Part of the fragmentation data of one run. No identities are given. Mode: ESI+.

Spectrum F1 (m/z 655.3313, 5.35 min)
• pk 105.0670 280
• pk 119.0844 569
• pk 121.0993 435
• pk 123.1178 308
• pk 127.0380 469
• pk 129.0676 350
• pk 131.0845 280
• pk 133.0658 350
• pk 145.0498 624
• pk 145.1075 331
• pk 159.1143 308
• pk 161.1306 386
• pk 173.1322 300
• pk 183.0657 507
• pk 213.1588 256
• pk 215.1774 256
• pk 229.1890 282
• pk 331.2251 999
• pk 332.2271 507
• pk 475.2686 391
• pk 493.2881 254
• pk 655.3383 292

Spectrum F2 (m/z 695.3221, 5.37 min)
• pk 108.0878 78
• pk 140.1443 54
• pk 149.0916 51
• pk 293.9953 56
• pk 296.1593 73
• pk 311.0657 64
• pk 347.0964 58
• pk 356.1505 58
• pk 356.6530 83
• pk 377.9447 76
• pk 410.1907 64
• pk 421.2314 71
• pk 435.1335 56
• pk 442.8809 62
• pk 473.1809 57
• pk 475.7689 72
• pk 503.0763 62
• pk 525.1953 60
• pk 533.2645 54
• pk 544.8411 58
• pk 593.2726 53
• pk 695.3220 999

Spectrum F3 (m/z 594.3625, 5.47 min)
• pk 104.1081 89
• pk 132.1013 106
• pk 176.0923 24
• pk 246.1923 23
• pk 252.0441 24
• pk 255.0037 23
• pk 272.9531 21
• pk 303.2668 21
• pk 349.1980 23
• pk 350.9704 21
• pk 386.2195 28
• pk 406.3040 29
• pk 407.2992 23
• pk 467.1825 23
• pk 468.1915 25
• pk 468.2595 999
• pk 469.2589 366
• pk 470.2685 55
• pk 560.3394 24
• pk 576.3388 23
• pk 576.4088 23
• pk 594.3588 31

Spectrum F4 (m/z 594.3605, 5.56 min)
• pk 104.1090 999
• pk 129.0503 196
• pk 132.1015 698
• pk 176.0921 171
• pk 177.0952 293
• pk 234.1319 396
• pk 251.1223 194
• pk 293.1445 288
• pk 306.1568 586
• pk 307.1546 188
• pk 327.1077 176
• pk 328.9785 182
• pk 346.1903 390
• pk 347.1985 302
• pk 348.1859 179
• pk 350.2735 188
• pk 387.2164 239
• pk 413.1948 176
• pk 416.2262 176
• pk 468.2660 211
• pk 577.3646 199
• pk 592.3857 350

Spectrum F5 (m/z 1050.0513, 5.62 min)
• pk 120.0802 186
• pk 126.0589 208
• pk 129.0523 999
• pk 153.0518 146
• pk 159.0981 160
• pk 187.1426 135
• pk 198.0873 152
• pk 242.1158 124
• pk 273.1309 127
• pk 372.2213 135
• pk 397.2396 118
• pk 412.2249 186
• pk 448.1908 177
• pk 554.3168 135
• pk 559.2663 144
• pk 643.2969 121
• pk 656.2530 127
• pk 670.3221 121
• pk 681.3211 118
• pk 752.8162 135
• pk 799.3538 166
• pk 981.2855 113

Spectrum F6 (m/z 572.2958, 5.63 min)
• pk 117.0686 268
• pk 121.1037 248
• pk 133.1014 273
• pk 141.0694 190
• pk 148.1237 177
• pk 149.1332 159
• pk 161.1414 172
• pk 171.1180 192
• pk 172.1132 157
• pk 173.0250 215
• pk 201.1603 187
• pk 210.1240 162
• pk 216.1760 162
• pk 219.1349 182
• pk 239.1890 162
• pk 274.1810 175
• pk 296.2417 228
• pk 313.2470 417
• pk 387.2881 999
• pk 388.2920 235
• pk 393.9146 190
• pk 493.6887 159

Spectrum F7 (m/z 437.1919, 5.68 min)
• pk 109.1032 52
• pk 119.0818 51
• pk 124.0471 63
• pk 130.9997 55
• pk 136.0471 55
• pk 193.0831 52
• pk 195.9977 57
• pk 201.9064 57
• pk 202.0251 50
• pk 216.1204 65
• pk 221.1227 50
• pk 233.0020 55
• pk 235.1301 56
• pk 251.0783 52
• pk 265.1451 51
• pk 293.1020 57
• pk 327.1583 51
• pk 330.0733 60
• pk 346.9221 57
• pk 356.1683 64
• pk 397.9815 60
• pk 437.1939 999

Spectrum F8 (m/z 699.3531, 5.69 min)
• pk 175.1077 101
• pk 235.0946 95
• pk 243.1790 121
• pk 263.2269 142
• pk 276.0526 109
• pk 337.1468 93
• pk 340.0104 127
• pk 358.1729 95
• pk 377.2563 129
• pk 383.1936 93
• pk 403.1675 93
• pk 437.2022 197
• pk 443.1951 103
• pk 443.3836 125
• pk 483.1507 111
• pk 520.2267 125
• pk 523.2496 115
• pk 533.2856 99
• pk 581.3168 105
• pk 582.1925 103
• pk 594.8054 95
• pk 699.3607 999

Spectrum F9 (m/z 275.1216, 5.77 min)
• pk 97.0292 227
• pk 98.9777 236
• pk 106.0696 149
• pk 107.0865 234
• pk 112.9911 204
• pk 124.0558 179
• pk 131.0015 999
• pk 131.0314 181
• pk 143.0018 197
• pk 147.0362 163
• pk 149.0111 309
• pk 156.0377 406
• pk 165.0438 176
• pk 166.0870 298
• pk 194.0908 204
• pk 209.0344 215
• pk 229.2059 179
• pk 230.9598 160
• pk 231.1322 156
• pk 233.0306 156
• pk 235.1308 179
• pk 253.1378 160

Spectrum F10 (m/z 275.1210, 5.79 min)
• pk 99.9815 212
• pk 105.0698 203
• pk 109.0269 359
• pk 117.0727 212
• pk 119.0209 209
• pk 128.9937 212
• pk 129.0683 228
• pk 131.0012 999
• pk 133.0613 212
• pk 147.0327 421
• pk 147.1176 203
• pk 149.0166 500
• pk 149.0695 231
• pk 156.0361 612
• pk 165.0310 250
• pk 175.1549 225
• pk 186.0985 222
• pk 191.0217 484
• pk 194.0988 200
• pk 227.0241 215
• pk 230.9545 553
• pk 234.1280 209

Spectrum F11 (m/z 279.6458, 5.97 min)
• pk 112.9907 263
• pk 118.9189 260
• pk 121.0990 230
• pk 124.1156 176
• pk 124.9980 372
• pk 131.0816 165
• pk 137.0656 168
• pk 139.0320 162
• pk 151.0616 535
• pk 152.0560 165
• pk 154.9309 176
• pk 166.0864 999
• pk 167.0890 260
• pk 168.0925 330
• pk 171.0728 176
• pk 180.9634 263
• pk 181.0260 255
• pk 184.0737 487
• pk 185.0763 157
• pk 210.8918 171
• pk 216.9870 160
• pk 246.0392 215

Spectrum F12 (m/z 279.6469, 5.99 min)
• pk 101.9477 91
• pk 107.0865 109
• pk 114.0945 96
• pk 122.0359 100
• pk 124.9940 130
• pk 136.0493 94
• pk 149.0264 121
• pk 151.0633 189
• pk 153.0565 112
• pk 166.0852 999
• pk 167.0845 199
• pk 178.8883 129
• pk 180.9732 98
• pk 181.0232 111
• pk 181.0455 138
• pk 198.9703 102
• pk 200.9599 98
• pk 207.0197 130
• pk 222.1238 112
• pk 229.1095 105
• pk 233.0209 120
• pk 240.0986 149

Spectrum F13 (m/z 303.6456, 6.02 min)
• pk 105.0819 113
• pk 112.9916 181
• pk 125.0023 203
• pk 139.0320 121
• pk 163.0251 109
• pk 166.0613 292
• pk 167.0440 185
• pk 180.9587 163
• pk 181.0234 281
• pk 184.0738 999
• pk 185.0766 149
• pk 192.9565 107
• pk 205.9130 113
• pk 210.9614 230
• pk 212.2363 588
• pk 213.2409 105
• pk 218.0671 109
• pk 224.1020 107
• pk 240.0277 145
• pk 240.0975 380
• pk 254.9890 107
• pk 268.0985 104

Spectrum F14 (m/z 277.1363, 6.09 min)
• pk 93.0752 166
• pk 105.0207 161
• pk 108.0938 166
• pk 117.0231 172
• pk 119.0295 189
• pk 119.0829 182
• pk 131.0002 519
• pk 134.9396 194
• pk 144.0583 192
• pk 147.0279 194
• pk 149.0103 373
• pk 150.0549 161
• pk 151.0621 409
• pk 156.0357 578
• pk 159.1128 156
• pk 166.0861 999
• pk 167.0229 222
• pk 184.9381 169
• pk 191.0226 404
• pk 209.0259 161
• pk 257.0987 161
• pk 262.1620 159

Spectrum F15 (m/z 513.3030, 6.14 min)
• pk 101.9517 83
• pk 107.9657 81
• pk 123.0427 81
• pk 127.0321 90
• pk 149.1328 87
• pk 156.0328 86
• pk 165.0925 89
• pk 184.0729 139
• pk 185.1143 95
• pk 259.1037 90
• pk 265.1352 104
• pk 285.1329 89
• pk 297.1805 80
• pk 309.1240 90
• pk 311.1111 87
• pk 326.8954 100
• pk 331.1550 89
• pk 349.1309 83
• pk 390.0726 89
• pk 465.3388 87
• pk 486.9680 95
• pk 513.3053 999

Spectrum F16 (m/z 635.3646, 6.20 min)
• pk 146.0238 33
• pk 225.0968 26
• pk 286.0678 28
• pk 287.0851 26
• pk 289.1518 229
• pk 290.1582 50
• pk 300.1329 28
• pk 307.1556 83
• pk 331.2346 38
• pk 341.2274 30
• pk 360.2207 26
• pk 367.1776 26
• pk 369.0790 32
• pk 369.2037 999
• pk 369.6527 29
• pk 370.2040 248
• pk 371.2123 70
• pk 373.1582 29
• pk 373.2236 32
• pk 450.3415 30
• pk 557.3751 28
• pk 569.7863 29

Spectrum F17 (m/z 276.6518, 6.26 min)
• pk 99.9829 254
• pk 108.0814 151
• pk 117.0661 143
• pk 124.9984 151
• pk 136.9312 172
• pk 139.0084 162
• pk 148.1233 162
• pk 149.9723 159
• pk 151.0632 241
• pk 152.0240 140
• pk 163.0072 148
• pk 166.0862 999
• pk 167.0925 170
• pk 175.9827 191
• pk 180.9569 180
• pk 184.0721 180
• pk 188.9624 175
• pk 192.9566 270
• pk 193.9742 159
• pk 198.9617 180
• pk 212.9459 270
• pk 237.0940 164

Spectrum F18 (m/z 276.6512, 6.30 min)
• pk 105.0717 140
• pk 121.0180 94
• pk 145.1018 97
• pk 147.1176 97
• pk 149.0235 111
• pk 150.0651 94
• pk 151.0616 231
• pk 159.1179 91
• pk 165.0745 114
• pk 166.0866 999
• pk 167.0878 149
• pk 173.0621 123
• pk 191.1080 92
• pk 201.0559 89
• pk 212.9420 140
• pk 214.9574 95
• pk 217.0545 92
• pk 231.0264 91
• pk 241.0058 92
• pk 247.1330 108
• pk 264.2642 112
• pk 275.1146 112

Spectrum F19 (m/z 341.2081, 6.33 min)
• pk 105.0716 685
• pk 110.0997 749
• pk 111.0791 471
• pk 116.0607 778
• pk 117.0707 606
• pk 118.0745 714
• pk 119.0901 806
• pk 129.0680 442
• pk 131.0337 450
• pk 134.0966 999
• pk 141.0714 464
• pk 145.1000 720
• pk 146.0945 742
• pk 163.0403 478
• pk 175.1343 985
• pk 175.1522 507
• pk 177.1384 478
• pk 185.1298 635
• pk 186.2177 435
• pk 199.1106 442
• pk 199.1499 464
• pk 313.1677 471

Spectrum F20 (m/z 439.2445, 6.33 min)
• pk 98.9857 55
• pk 109.0955 56
• pk 112.1093 49
• pk 135.1154 46
• pk 136.0237 45
• pk 147.1127 52
• pk 153.1254 51
• pk 155.0092 176
• pk 175.1469 58
• pk 199.1078 45
• pk 218.9113 46
• pk 266.2838 999
• pk 267.2879 311
• pk 268.2939 79
• pk 271.9902 58
• pk 284.2967 218
• pk 285.2959 48
• pk 339.1727 90
• pk 364.2615 189
• pk 385.2917 54
• pk 421.2797 70
• pk 439.2436 118

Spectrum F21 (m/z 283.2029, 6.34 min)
• pk 104.1052 968
• pk 112.9886 373
• pk 118.9197 522
• pk 130.0264 287
• pk 136.9306 650
• pk 139.0331 249
• pk 143.0866 200
• pk 154.9392 487
• pk 155.0894 197
• pk 156.8889 218
• pk 161.0390 218
• pk 162.9464 242
• pk 172.9546 252
• pk 173.0410 228
• pk 180.9566 346
• pk 181.1064 211
• pk 184.0735 999
• pk 190.9570 225
• pk 198.9653 487
• pk 214.1643 214
• pk 222.9906 239
• pk 228.9724 321

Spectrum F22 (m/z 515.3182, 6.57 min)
• pk 143.0737 107
• pk 171.1145 90
• pk 184.0706 83
• pk 187.1506 96
• pk 249.1498 81
• pk 259.0792 85
• pk 273.0845 90
• pk 286.1082 112
• pk 303.1662 96
• pk 311.1673 86
• pk 314.0420 100
• pk 332.3113 113
• pk 335.1252 78
• pk 340.0982 85
• pk 345.1486 83
• pk 371.1504 78
• pk 377.2328 91
• pk 388.1294 91
• pk 425.1941 101
• pk 485.1734 78
• pk 513.2911 83
• pk 515.3199 999

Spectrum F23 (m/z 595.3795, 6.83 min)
• pk 127.1402 119
• pk 179.0986 121
• pk 181.1150 141
• pk 210.0862 149
• pk 258.0378 134
• pk 307.1395 156
• pk 315.9243 114
• pk 323.1709 124
• pk 339.1591 126
• pk 343.1694 109
• pk 349.1195 134
• pk 370.2190 107
• pk 420.3938 169
• pk 459.3007 129
• pk 461.2390 124
• pk 493.0779 156
• pk 495.2500 154
• pk 506.3393 112
• pk 518.1490 134
• pk 523.1396 114
• pk 593.4123 121
• pk 595.3828 999

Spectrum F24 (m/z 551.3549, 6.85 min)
• pk 120.9679 90
• pk 135.0067 84
• pk 137.1308 84
• pk 147.1127 91
• pk 184.0704 334
• pk 185.0789 91
• pk 198.9646 83
• pk 240.0913 80
• pk 319.9696 105
• pk 321.0314 89
• pk 322.0948 87
• pk 333.2730 77
• pk 336.1202 81
• pk 341.3042 99
• pk 349.0042 84
• pk 350.8618 89
• pk 378.2691 78
• pk 398.6958 83
• pk 443.1399 87
• pk 443.2488 77
• pk 444.2759 106
• pk 551.3575 999

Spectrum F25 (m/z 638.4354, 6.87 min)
• pk 104.1110 114
• pk 133.0965 118
• pk 158.9622 114
• pk 184.0726 999
• pk 197.1385 135
• pk 211.1056 137
• pk 221.1400 111
• pk 243.9457 99
• pk 273.9926 97
• pk 280.9308 101
• pk 333.2258 111
• pk 363.2115 107
• pk 373.2343 171
• pk 373.3155 94
• pk 374.2235 92
• pk 374.2516 137
• pk 408.7402 103
• pk 446.3883 97
• pk 518.5612 103
• pk 519.1324 116
• pk 525.3220 97
• pk 578.1915 103

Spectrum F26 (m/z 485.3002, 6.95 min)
• pk 145.9967 52
• pk 176.9895 167
• pk 194.9995 61
• pk 208.1177 58
• pk 220.0357 61
• pk 303.7552 60
• pk 316.9225 52
• pk 328.1015 56
• pk 332.1839 49
• pk 342.6939 53
• pk 359.0919 48
• pk 374.1118 61
• pk 384.1050 50
• pk 405.1992 49
• pk 422.7882 51
• pk 427.2604 116
• pk 428.2481 55
• pk 445.2671 999
• pk 446.2634 73
• pk 446.7752 60
• pk 448.3119 49
• pk 479.2445 102

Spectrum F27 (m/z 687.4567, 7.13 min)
• pk 165.1102 128
• pk 194.1155 59
• pk 213.0764 66
• pk 245.1034 55
• pk 288.9155 56
• pk 297.2386 54
• pk 314.9876 49
• pk 320.9957 42
• pk 324.8903 69
• pk 355.2237 999
• pk 355.6983 46
• pk 356.2288 242
• pk 357.2116 56
• pk 455.1600 44
• pk 461.1705 43
• pk 469.3652 54
• pk 480.8647 40
• pk 484.8442 57
• pk 517.0894 49
• pk 527.1390 61
• pk 629.3746 51
• pk 684.3618 40

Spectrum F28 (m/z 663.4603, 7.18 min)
• pk 135.0900 182
• pk 184.0725 477
• pk 185.0817 179
• pk 191.1438 220
• pk 202.0645 185
• pk 223.2047 182
• pk 265.1480 206
• pk 267.0959 196
• pk 297.2353 196
• pk 333.1570 220
• pk 353.0686 172
• pk 395.3136 192
• pk 399.2963 172
• pk 400.2552 185
• pk 409.2034 185
• pk 421.2391 203
• pk 462.9461 165
• pk 482.8527 206
• pk 557.7651 165
• pk 598.8790 185
• pk 601.1848 168
• pk 663.4641 999

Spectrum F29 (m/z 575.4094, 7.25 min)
• pk 121.0991 111
• pk 165.1616 114
• pk 228.1318 131
• pk 248.9134 109
• pk 251.0625 114
• pk 266.1408 129
• pk 290.3283 106
• pk 309.1907 119
• pk 342.1642 111
• pk 345.1266 121
• pk 389.3028 109
• pk 419.2975 129
• pk 435.8228 111
• pk 450.2616 94
• pk 461.2226 101
• pk 462.9723 104
• pk 484.1879 162
• pk 515.6974 167
• pk 517.3483 111
• pk 573.3408 200
• pk 573.3817 137
• pk 575.4147 999

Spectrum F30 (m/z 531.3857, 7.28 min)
• pk 135.9937 98
• pk 185.0764 100
• pk 234.9877 92
• pk 236.0750 102
• pk 244.1481 100
• pk 262.9040 111
• pk 278.1793 90
• pk 308.2639 125
• pk 315.1151 125
• pk 345.1524 94
• pk 368.1956 98
• pk 371.1773 111
• pk 403.1833 90
• pk 415.1713 121
• pk 418.8329 92
• pk 441.8092 90
• pk 444.3645 109
• pk 464.3391 117
• pk 473.3167 105
• pk 498.2712 94
• pk 515.3538 107
• pk 531.3844 999

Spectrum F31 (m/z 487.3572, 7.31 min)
• pk 126.1035 97
• pk 173.9639 79
• pk 203.0276 116
• pk 210.0431 90
• pk 217.0839 68
• pk 223.0444 77
• pk 223.1276 71
• pk 311.8945 83
• pk 326.9135 91
• pk 346.1255 70
• pk 353.2086 171
• pk 367.2045 136
• pk 368.1927 88
• pk 385.2727 70
• pk 403.2846 68
• pk 404.2709 97
• pk 412.9966 68
• pk 427.2508 108
• pk 471.3124 71
• pk 472.3152 73
• pk 485.3840 90
• pk 487.3607 999

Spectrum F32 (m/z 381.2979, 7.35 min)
• pk 70.0372 159
• pk 121.0617 156
• pk 123.0791 245
• pk 133.1029 441
• pk 135.0788 154
• pk 149.0954 197
• pk 150.1015 164
• pk 152.1149 194
• pk 153.1263 156
• pk 157.1133 187
• pk 163.1521 313
• pk 179.1446 999
• pk 180.1465 255
• pk 251.2103 189
• pk 293.2829 371
• pk 303.2646 310
• pk 321.2809 237
• pk 322.2805 267
• pk 331.2652 212
• pk 332.2638 240
• pk 349.2695 429
• pk 350.2679 192

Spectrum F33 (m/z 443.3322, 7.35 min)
• pk 98.0985 105
• pk 143.0854 111
• pk 150.9798 158
• pk 199.1920 124
• pk 203.0671 126
• pk 208.0258 132
• pk 233.0451 93
• pk 238.9485 120
• pk 259.9850 130
• pk 265.1002 111
• pk 277.0979 107
• pk 281.1743 97
• pk 330.9301 103
• pk 331.2106 99
• pk 333.2657 101
• pk 341.1888 91
• pk 347.0179 91
• pk 349.3127 118
• pk 376.2513 101
• pk 405.2553 91
• pk 423.2303 140
• pk 443.3354 999

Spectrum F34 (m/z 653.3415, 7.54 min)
• pk 126.0631 125
• pk 193.1021 95
• pk 215.1147 97
• pk 232.9418 112
• pk 247.0702 112
• pk 285.1680 99
• pk 354.2097 97
• pk 533.8081 94
• pk 547.3141 102
• pk 552.3036 95
• pk 557.2784 158
• pk 557.3200 122
• pk 561.2936 189
• pk 562.2669 120
• pk 575.3131 519
• pk 576.3317 215
• pk 593.3210 271
• pk 594.3184 115
• pk 609.3571 141
• pk 635.3354 738
• pk 636.3494 171
• pk 653.3442 999

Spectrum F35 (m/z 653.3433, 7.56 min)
• pk 121.0637 71
• pk 169.0973 102
• pk 173.0931 71
• pk 211.1486 93
• pk 262.1133 71
• pk 474.2448 71
• pk 483.2409 73
• pk 531.3224 86
• pk 549.3372 69
• pk 561.2745 125
• pk 575.3182 199
• pk 576.3098 123
• pk 577.3136 108
• pk 591.3351 81
• pk 591.3845 71
• pk 593.3205 157
• pk 609.3487 111
• pk 610.3506 77
• pk 635.3275 170
• pk 636.3384 87
• pk 640.6320 69
• pk 653.3444 999

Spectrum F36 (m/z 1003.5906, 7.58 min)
• pk 131.0471 171
• pk 162.0631 115
• pk 164.0768 132
• pk 193.0838 309
• pk 214.1290 146
• pk 215.1383 345
• pk 245.1087 146
• pk 341.2176 132
• pk 355.2275 123
• pk 356.2234 135
• pk 371.1264 152
• pk 373.2322 999
• pk 374.2332 202
• pk 375.2515 135
• pk 376.8145 146
• pk 380.7303 168
• pk 510.9028 143
• pk 654.3630 143
• pk 655.3331 163
• pk 695.7467 123
• pk 710.7930 132
• pk 756.7443 185

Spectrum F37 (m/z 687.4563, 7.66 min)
• pk 173.1378 44
• pk 184.0722 65
• pk 261.1125 59
• pk 278.8930 49
• pk 288.9290 40
• pk 295.1423 40
• pk 297.2316 52
• pk 339.1295 55
• pk 346.8991 54
• pk 354.2777 45
• pk 355.2249 999
• pk 355.2828 100
• pk 356.2278 319
• pk 358.1647 48
• pk 360.9534 49
• pk 378.3296 112
• pk 385.2251 58
• pk 389.2903 47
• pk 399.1805 42
• pk 435.7264 50
• pk 461.5594 44
• pk 671.4028 66

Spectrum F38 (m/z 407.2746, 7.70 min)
• pk 149.0221 123
• pk 150.0211 93
• pk 154.9829 88
• pk 156.9912 95
• pk 159.0551 99
• pk 167.1109 88
• pk 169.0471 187
• pk 173.9874 84
• pk 281.1745 210
• pk 282.1764 88
• pk 286.9637 77
• pk 295.1480 311
• pk 296.1534 90
• pk 317.1884 84
• pk 320.1620 93
• pk 322.8561 82
• pk 333.2293 79
• pk 339.8668 104
• pk 347.2813 110
• pk 405.2274 86
• pk 405.2996 102
• pk 407.2778 999

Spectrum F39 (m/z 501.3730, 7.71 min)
• pk 104.9738 165
• pk 129.0480 156
• pk 150.1381 138
• pk 158.9597 147
• pk 163.0733 138
• pk 176.9743 165
• pk 194.9373 159
• pk 203.0303 156
• pk 226.9517 138
• pk 233.0786 132
• pk 241.0049 153
• pk 333.2659 150
• pk 367.1773 193
• pk 383.1502 159
• pk 400.2989 153
• pk 405.2765 150
• pk 406.2336 169
• pk 443.2280 135
• pk 467.2422 120
• pk 476.2675 141
• pk 485.2651 141
• pk 501.3710 999

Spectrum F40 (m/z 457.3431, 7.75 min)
• pk 137.0958 172
• pk 147.0620 130
• pk 163.0733 128
• pk 289.1523 155
• pk 292.1788 166
• pk 295.1906 336
• pk 296.1964 139
• pk 301.1524 125
• pk 318.9274 155
• pk 331.2127 280
• pk 334.1418 128
• pk 367.2419 147
• pk 368.2112 150
• pk 374.2889 133
• pk 387.2512 236
• pk 391.2955 136
• pk 397.2505 130
• pk 399.2920 150
• pk 402.2832 133
• pk 405.2633 178
• pk 455.2334 241
• pk 457.3471 999

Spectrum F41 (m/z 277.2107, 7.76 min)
• pk 115.0061 228
• pk 120.0478 184
• pk 123.1154 147
• pk 134.0625 106
• pk 150.0569 162
• pk 150.9707 109
• pk 151.0614 999
• pk 152.0608 356
• pk 166.0862 475
• pk 166.8819 72
• pk 169.0381 187
• pk 181.9972 109
• pk 187.0632 144
• pk 188.9707 340
• pk 206.1071 184
• pk 260.1455 165

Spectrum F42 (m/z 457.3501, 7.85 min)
• pk 174.9967 162
• pk 184.0217 134
• pk 194.9343 92
• pk 201.0867 123
• pk 245.9764 145
• pk 288.1007 134
• pk 328.9815 157
• pk 332.2201 118
• pk 349.1266 143
• pk 358.2060 129
• pk 377.1511 193
• pk 380.1678 120
• pk 387.1962 115
• pk 395.2142 123
• pk 397.2480 129
• pk 405.2551 118
• pk 409.2713 129
• pk 415.2464 235
• pk 416.2783 92
• pk 455.2489 98
• pk 455.3126 171
• pk 457.3483 999

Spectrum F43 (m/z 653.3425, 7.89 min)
• pk 161.0820 89
• pk 170.1033 91
• pk 249.1631 94
• pk 275.1074 95
• pk 298.1521 95
• pk 310.1779 106
• pk 349.2055 196
• pk 422.2771 92
• pk 439.2567 104
• pk 513.3134 133
• pk 531.3239 141
• pk 549.3323 94
• pk 557.4172 91
• pk 558.3328 118
• pk 575.3177 346
• pk 576.3265 95
• pk 577.3069 100
• pk 592.3651 110
• pk 593.3316 275
• pk 635.3385 508
• pk 636.3454 255
• pk 653.3425 999

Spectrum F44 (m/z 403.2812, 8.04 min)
• pk 121.0596 147
• pk 129.0525 153
• pk 130.0810 202
• pk 147.0790 159
• pk 173.1354 180
• pk 179.1431 208
• pk 190.1573 144
• pk 193.1548 150
• pk 225.1326 150
• pk 273.1504 312
• pk 282.1130 159
• pk 284.1423 168
• pk 307.2268 150
• pk 308.2218 214
• pk 310.9074 177
• pk 332.2640 156
• pk 347.2517 165
• pk 363.2852 412
• pk 364.2910 177
• pk 385.2710 999
• pk 386.2748 532
• pk 388.2587 153

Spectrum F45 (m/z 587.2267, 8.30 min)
• pk 194.1351 62
• pk 228.8745 41
• pk 231.0383 46
• pk 239.2348 44
• pk 321.8735 42
• pk 324.9263 57
• pk 334.2875 52
• pk 369.2470 43
• pk 404.2305 47
• pk 421.2552 73
• pk 434.2698 47
• pk 481.2009 48
• pk 483.2224 98
• pk 511.2116 47
• pk 527.2020 149
• pk 528.2180 63
• pk 543.2485 135
• pk 544.2269 56
• pk 544.2381 85
• pk 557.3466 41
• pk 569.5579 50
• pk 587.2291 999

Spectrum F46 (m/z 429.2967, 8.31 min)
• pk 134.9906 160
• pk 138.9851 140
• pk 145.1001 179
• pk 151.1396 137
• pk 152.9999 174
• pk 172.9888 176
• pk 185.9220 148
• pk 199.0601 143
• pk 232.9420 176
• pk 256.8660 137
• pk 311.2971 162
• pk 317.0964 165
• pk 329.0288 137
• pk 389.3064 235
• pk 389.4478 263
• pk 407.2211 143
• pk 410.4445 162
• pk 411.2903 999
• pk 412.2485 171
• pk 412.2900 311
• pk 427.3362 266
• pk 429.2972 271

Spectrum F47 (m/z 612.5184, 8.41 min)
• pk 121.0638 156
• pk 149.1326 129
• pk 195.1761 132
• pk 200.9498 156
• pk 239.2328 277
• pk 257.2390 193
• pk 258.2550 175
• pk 266.9362 150
• pk 267.1704 148
• pk 272.0950 193
• pk 273.9365 156
• pk 297.2062 486
• pk 317.1172 124
• pk 331.8972 153
• pk 367.1616 158
• pk 391.8623 132
• pk 425.3206 140
• pk 457.2552 134
• pk 529.1955 164
• pk 600.8766 137
• pk 610.5195 218
• pk 612.5214 999

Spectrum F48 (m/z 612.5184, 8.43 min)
• pk 125.1307 160
• pk 148.9430 196
• pk 157.1182 125
• pk 158.9595 158
• pk 173.0775 147
• pk 178.1754 133
• pk 195.1719 213
• pk 195.1983 180
• pk 239.2345 141
• pk 240.2452 122
• pk 252.8751 125
• pk 263.1358 133
• pk 284.9106 202
• pk 297.2052 481
• pk 310.2371 183
• pk 356.2800 163
• pk 360.2918 155
• pk 401.1828 130
• pk 481.3968 160
• pk 506.2491 127
• pk 610.5104 125
• pk 612.5162 999

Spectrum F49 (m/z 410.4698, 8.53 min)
• pk 109.1059 146
• pk 131.0884 120
• pk 133.0989 130
• pk 140.9605 149
• pk 150.1357 146
• pk 157.0012 125
• pk 158.1904 123
• pk 162.9539 120
• pk 174.9706 152
• pk 182.9920 128
• pk 186.2218 146
• pk 221.1875 152
• pk 223.0679 107
• pk 242.2857 128
• pk 253.1445 141
• pk 330.1343 160
• pk 345.1964 117
• pk 355.1507 125
• pk 383.0801 136
• pk 388.2546 157
• pk 408.2859 155
• pk 410.4699 999

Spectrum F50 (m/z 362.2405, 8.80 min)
• pk 93.0713 239
• pk 98.9736 112
• pk 104.9696 215
• pk 108.0483 153
• pk 116.9908 133
• pk 129.0208 211
• pk 149.0233 324
• pk 149.0427 55
• pk 158.9626 99
• pk 184.0703 136
• pk 256.1550 147
• pk 347.1772 116
• pk 360.3374 174
• pk 362.2442 999

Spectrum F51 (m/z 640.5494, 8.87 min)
• pk 98.9203 71
• pk 109.0997 71
• pk 162.9997 80
• pk 175.1549 89
• pk 177.1665 75
• pk 226.9548 74
• pk 242.1588 85
• pk 264.9828 78
• pk 291.8696 93
• pk 297.2035 198
• pk 326.2695 103
• pk 331.2056 74
• pk 342.8932 75
• pk 380.9487 73
• pk 391.3054 211
• pk 392.3013 85
• pk 440.1957 78
• pk 473.3146 86
• pk 515.8687 70
• pk 625.5864 80
• pk 638.5347 85
• pk 640.5499 999

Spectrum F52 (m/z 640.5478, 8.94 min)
• pk 134.1157 78
• pk 177.1618 137
• pk 189.0174 69
• pk 195.1727 156
• pk 196.1781 71
• pk 200.9487 69
• pk 216.9205 93
• pk 218.9350 75
• pk 254.0638 73
• pk 267.1123 79
• pk 267.2604 76
• pk 297.2055 209
• pk 298.2106 132
• pk 306.8921 75
• pk 322.8563 75
• pk 391.2999 138
• pk 434.0876 76
• pk 439.2277 75
• pk 611.6135 69
• pk 625.5688 82
• pk 637.3838 76
• pk 640.5507 999

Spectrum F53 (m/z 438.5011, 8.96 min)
• pk 90.9753 79
• pk 123.0361 81
• pk 139.0673 117
• pk 158.9924 93
• pk 165.0873 107
• pk 195.1042 87
• pk 201.1293 113
• pk 214.2510 87
• pk 221.1165 85
• pk 235.1311 105
• pk 236.9258 81
• pk 237.1035 143
• pk 242.2827 85
• pk 243.2905 95
• pk 261.0453 63
• pk 270.3150 186
• pk 301.0941 97
• pk 306.1569 89
• pk 357.1339 75
• pk 363.9242 54
• pk 377.2560 81
• pk 438.5036 999

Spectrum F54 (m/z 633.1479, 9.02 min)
• pk 194.0854 119
• pk 216.9315 169
• pk 226.9530 814
• pk 227.9514 125
• pk 235.1404 191
• pk 294.8592 182
• pk 296.9028 185
• pk 359.8546 179
• pk 362.9191 150
• pk 365.1860 147
• pk 379.2805 125
• pk 385.1907 132
• pk 386.2773 213
• pk 417.2957 144
• pk 418.3132 188
• pk 458.2611 194
• pk 522.9081 153
• pk 532.4672 116
• pk 575.4918 125
• pk 605.2813 153
• pk 620.8124 132
• pk 633.1489 999

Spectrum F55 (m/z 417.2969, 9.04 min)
• pk 135.0045 110
• pk 137.0913 100
• pk 150.1286 119
• pk 179.1521 123
• pk 184.0652 125
• pk 193.1218 125
• pk 207.9573 129
• pk 215.1442 121
• pk 222.9285 94
• pk 234.9237 90
• pk 275.1241 98
• pk 308.2465 117
• pk 321.2386 90
• pk 357.3108 108
• pk 363.2897 262
• pk 364.2874 98
• pk 385.2705 999
• pk 386.2702 400
• pk 387.2623 114
• pk 387.2906 202
• pk 415.2321 129
• pk 417.2962 868

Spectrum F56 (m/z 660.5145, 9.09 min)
• pk 91.0589 143
• pk 161.1294 136
• pk 168.1701 121
• pk 226.9639 119
• pk 246.2267 136
• pk 252.2811 106
• pk 252.8832 132
• pk 262.2527 806
• pk 263.2496 136
• pk 264.2578 195
• pk 280.2660 130
• pk 500.4782 460
• pk 501.4862 229
• pk 502.4917 138
• pk 503.4779 162
• pk 518.4931 999
• pk 519.4951 474
• pk 520.5016 262
• pk 521.1529 208
• pk 564.8852 117
• pk 599.4379 117
• pk 642.5055 108

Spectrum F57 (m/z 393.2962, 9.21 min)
• pk 109.0978 67
• pk 121.0287 142
• pk 123.0428 88
• pk 149.0239 999
• pk 150.0280 193
• pk 150.0457 103
• pk 151.0248 59
• pk 151.0738 54
• pk 161.0872 124
• pk 167.0262 81
• pk 180.1471 38
• pk 184.8924 207
• pk 186.7752 68
• pk 223.0296 108
• pk 253.1417 76
• pk 279.1263 63
• pk 281.1768 464
• pk 282.1703 121
• pk 286.0344 40
• pk 377.2834 72
• pk 391.1624 76
• pk 393.2969 420

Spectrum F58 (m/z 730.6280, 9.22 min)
• pk 226.9521 219
• pk 227.9575 81
• pk 250.1584 81
• pk 320.8643 115
• pk 329.2414 101
• pk 337.1066 109
• pk 337.2272 74
• pk 349.8641 84
• pk 361.1622 82
• pk 393.2961 999
• pk 394.2965 146
• pk 394.7999 74
• pk 394.8829 82
• pk 395.3260 76
• pk 402.1651 74
• pk 443.3124 87
• pk 495.2951 90
• pk 537.3325 78
• pk 604.4642 73
• pk 617.8114 78
• pk 625.8807 87
• pk 728.6111 81

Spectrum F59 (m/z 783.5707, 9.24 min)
• pk 184.0748 211
• pk 184.1060 41
• pk 200.9551 45
• pk 223.0923 37
• pk 296.0808 40
• pk 309.1574 42
• pk 362.8778 38
• pk 393.2977 999
• pk 394.2986 269
• pk 395.2952 82
• pk 413.2661 510
• pk 414.2729 232
• pk 415.2727 40
• pk 416.3568 38
• pk 420.9500 38
• pk 426.8380 44
• pk 429.1353 45
• pk 443.3129 59
• pk 454.2798 42
• pk 473.3156 47
• pk 633.4219 41
• pk 764.5573 88

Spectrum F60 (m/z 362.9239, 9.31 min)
• pk 104.9659 341
• pk 158.9629 999
• pk 159.0806 304
• pk 176.9774 317
• pk 195.0323 360
• pk 200.9519 273
• pk 226.9497 341
• pk 261.1841 230
• pk 264.1320 441
• pk 283.1508 279
• pk 290.2405 354
• pk 307.1821 273
• pk 315.2004 205
• pk 319.2305 292
• pk 321.2676 360
• pk 344.2993 385
• pk 347.2228 279
• pk 360.2063 298
• pk 360.3763 434
• pk 360.7882 168
• pk 361.1776 285
• pk 361.2481 844

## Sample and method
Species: Acropora yongei
MS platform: maXis
Study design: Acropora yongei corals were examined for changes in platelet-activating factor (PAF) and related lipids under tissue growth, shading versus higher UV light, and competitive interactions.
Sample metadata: method: C18 UPLC, positive ESI, maXis Q-TOF; material: coral tissue extract; extract: 70% methanol
Study: Coral response to environmental and endogenous stimuli
Tags: coral, bleaching, growth, ontogeny
